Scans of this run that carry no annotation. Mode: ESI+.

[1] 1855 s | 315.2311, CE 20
91.0540 100
149.0245 28

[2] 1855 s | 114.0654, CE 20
70.0662 77
114.0679 100

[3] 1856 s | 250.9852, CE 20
196.9664 50
223.9763 100
241.9869 81
250.9891 44

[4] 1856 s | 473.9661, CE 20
464.9571 100

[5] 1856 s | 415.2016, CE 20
119.0868 100

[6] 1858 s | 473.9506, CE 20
464.9600 74
473.9575 100

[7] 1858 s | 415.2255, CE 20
119.0862 100

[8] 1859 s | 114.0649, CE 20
70.0649 100
114.0671 74

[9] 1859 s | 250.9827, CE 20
196.9655 72
223.9780 100
241.9878 82

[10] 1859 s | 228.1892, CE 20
67.0540 59
81.0699 47
95.0854 100
109.1013 40

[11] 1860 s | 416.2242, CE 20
119.0861 100

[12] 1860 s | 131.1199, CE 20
86.0967 100
131.1193 21

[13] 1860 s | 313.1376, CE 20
91.0543 100

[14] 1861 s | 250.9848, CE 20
196.9670 50
223.9780 100
241.9861 96

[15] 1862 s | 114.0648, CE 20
70.0652 100
114.0675 48

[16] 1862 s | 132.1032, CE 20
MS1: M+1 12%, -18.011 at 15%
86.0967 100

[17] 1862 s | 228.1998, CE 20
67.0547 78
81.0692 45
95.0853 100
109.1019 68

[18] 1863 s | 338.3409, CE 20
90.0545 100
338.3403 81

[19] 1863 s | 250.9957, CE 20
196.9661 99
223.9769 92
241.9881 100

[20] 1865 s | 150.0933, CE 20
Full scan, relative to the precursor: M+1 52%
150.0927 100

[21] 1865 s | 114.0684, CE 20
70.0655 64
114.0666 100

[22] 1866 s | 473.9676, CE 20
464.9574 100

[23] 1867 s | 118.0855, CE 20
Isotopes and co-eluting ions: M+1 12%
72.0807 100

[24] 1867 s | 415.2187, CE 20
119.0858 100

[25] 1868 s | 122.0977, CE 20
122.0976 100

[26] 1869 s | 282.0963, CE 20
265.0054 100

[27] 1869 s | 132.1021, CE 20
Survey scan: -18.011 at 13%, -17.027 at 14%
86.0966 100

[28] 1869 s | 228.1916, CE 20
81.0698 47
95.0865 100
109.1018 62

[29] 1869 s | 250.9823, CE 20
196.9676 66
223.9771 100
241.9870 83

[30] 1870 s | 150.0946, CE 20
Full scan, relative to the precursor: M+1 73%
150.0916 100

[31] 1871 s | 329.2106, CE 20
91.0538 100
311.2961 44

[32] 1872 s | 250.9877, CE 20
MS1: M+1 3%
196.9660 47
223.9777 100
241.9878 90
250.9871 49

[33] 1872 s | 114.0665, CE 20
70.0652 100
114.0668 84

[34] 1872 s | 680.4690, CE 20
607.3884 21
663.4554 100
664.4628 48
665.4601 12

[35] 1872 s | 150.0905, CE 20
150.0919 100

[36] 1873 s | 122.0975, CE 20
122.0961 100

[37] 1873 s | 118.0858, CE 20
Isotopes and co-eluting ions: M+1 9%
70.0650 16
72.0807 100

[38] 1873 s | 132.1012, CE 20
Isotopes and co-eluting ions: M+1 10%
86.0964 100

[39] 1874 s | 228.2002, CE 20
95.0867 100
109.1026 66

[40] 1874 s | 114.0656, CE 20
70.0657 100
114.0668 64

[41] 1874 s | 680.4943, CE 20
607.3925 19
663.4557 100
664.4579 48
665.4667 11

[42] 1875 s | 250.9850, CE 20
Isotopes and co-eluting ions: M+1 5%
196.9666 89
223.9767 95
241.9873 100
250.9849 49

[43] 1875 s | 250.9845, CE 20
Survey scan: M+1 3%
196.9664 66
223.9767 100
241.9863 89
250.9871 72

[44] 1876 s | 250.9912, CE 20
196.9653 62
223.9769 100
241.9877 80
250.9884 40

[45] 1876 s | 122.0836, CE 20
122.0980 100

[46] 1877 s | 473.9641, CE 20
464.9577 62
473.9624 100

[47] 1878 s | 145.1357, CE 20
121.9663 100

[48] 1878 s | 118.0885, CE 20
72.0809 100

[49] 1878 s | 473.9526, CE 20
464.9562 97
473.9593 100

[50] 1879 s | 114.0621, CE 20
70.0649 100

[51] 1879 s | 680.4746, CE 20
607.3937 16
663.4537 100
664.4531 51

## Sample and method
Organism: Homo sapiens
MS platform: Bruker Impact II QqTOF
Preparation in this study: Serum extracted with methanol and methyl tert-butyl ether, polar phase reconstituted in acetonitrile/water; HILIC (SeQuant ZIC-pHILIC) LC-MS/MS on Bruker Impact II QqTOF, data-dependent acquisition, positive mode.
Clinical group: compensated NAFLD-related cirrhosis
Method: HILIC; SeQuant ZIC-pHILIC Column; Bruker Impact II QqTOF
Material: serum
Sample: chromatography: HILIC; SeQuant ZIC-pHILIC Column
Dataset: Cirrhosis-related metabolomics study
Accession: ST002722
